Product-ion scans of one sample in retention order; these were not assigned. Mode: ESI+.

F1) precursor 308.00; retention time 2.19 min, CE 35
>20% at m/z 202.01,244.08,265.94,280.01.
5-20% at m/z 175.11,208.09,209.18,245.06.
<5% at m/z 180.07,238.07.

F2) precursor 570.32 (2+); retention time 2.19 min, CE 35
>20% at m/z 541.50.
5-20% at m/z 505.79,561.29.
<5% at m/z 408.41,440.20,449.04,482.81,491.96,539.32,540.00,548.43,561.91.

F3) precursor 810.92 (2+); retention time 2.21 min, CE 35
>20% at m/z 666.02,680.04,722.58,736.31,736.92,788.04,1164.46.
5-20% at m/z 728.01,793.18,994.41,1065.38,1066.45,1165.56,1221.51,1222.47.
<5% at m/z 308.12,439.22,456.29,538.38,555.22,626.18,680.93,723.48,727.27,779.89,793.96,801.53,995.37.

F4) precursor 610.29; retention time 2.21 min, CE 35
>20% at m/z 397.20,398.27,448.17,449.23,578.25.
5-20% at m/z 195.19,196.22,236.25,365.25,366.29,368.35,369.17,436.12,437.24,577.49.
<5% at m/z 237.24,334.30,337.14,381.24,561.26,592.44,593.22.

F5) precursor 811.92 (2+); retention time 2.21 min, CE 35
>20% at m/z 680.07,680.91,736.66,737.30,737.94,1166.61.
5-20% at m/z 666.08,667.03,723.58,728.67,788.80,789.56,794.16,1066.88,1067.66,1164.62,1165.51,1223.49.
<5% at m/z 308.22,672.31,681.98,722.72,727.93,802.56,1065.45,1066.14,1167.62,1222.60.

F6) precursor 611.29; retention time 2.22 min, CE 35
>20% at m/z 397.22,398.27,399.25,448.22,449.23,450.27,579.23.
5-20% at m/z 195.07,196.07,236.10,237.25,365.13,366.15,367.16,369.26,370.22,436.09,437.14,438.23,578.37.
<5% at m/z 174.18,197.16,238.19,368.23,382.25,414.00,593.31,594.30.

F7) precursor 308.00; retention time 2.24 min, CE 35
>20% at m/z 202.03,244.09,265.94,280.01.
5-20% at m/z 175.13,208.16,209.13,245.08.
<5% at m/z 180.18,216.13,223.03,238.05.

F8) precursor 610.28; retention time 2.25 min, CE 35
>20% at m/z 195.17,397.16,398.23,448.18,449.18,578.30.
5-20% at m/z 196.19,236.23,365.28,366.26,368.16,369.19,437.09.
<5% at m/z 224.18,237.24,435.17,436.04,561.30,581.22,592.33,593.35.

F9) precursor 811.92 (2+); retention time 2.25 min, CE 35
>20% at m/z 680.66,736.65,737.43,788.79.
5-20% at m/z 666.15,666.92,679.90,681.42,722.72,723.38,728.39,789.43,794.08,1067.43,1164.52,1165.53,1166.56,1222.63,1223.58.
<5% at m/z 308.30,671.97,802.38,995.49,996.45,1065.44,1066.45,1167.51,1221.61.

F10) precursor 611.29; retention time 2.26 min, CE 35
>20% at m/z 397.20,398.20,399.31,448.28,449.24,450.19,579.26.
5-20% at m/z 195.16,196.24,236.24,237.12,365.18,366.20,367.20,369.16,370.27,436.16,437.14,438.13,578.27.
<5% at m/z 174.12,197.13,354.32,355.24,368.02,435.16,593.21,594.17.

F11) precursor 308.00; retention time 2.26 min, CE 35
>20% at m/z 202.08,244.08,265.96,279.98.
5-20% at m/z 175.05,208.10,209.09,245.07.
<5% at m/z 180.18,216.13,238.08.

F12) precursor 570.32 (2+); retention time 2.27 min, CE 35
>20% at m/z 541.49.
5-20% at m/z 482.98,491.93,505.78,539.54,561.49.
<5% at m/z 408.36,440.16,506.40.

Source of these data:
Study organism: Spinacia oleracea
Instrument: LTQ-FT (Thermo Fisher Scientific)
Run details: organism: Spinacia oleracea; cultivar: Nihon; tissue: leaf
Title: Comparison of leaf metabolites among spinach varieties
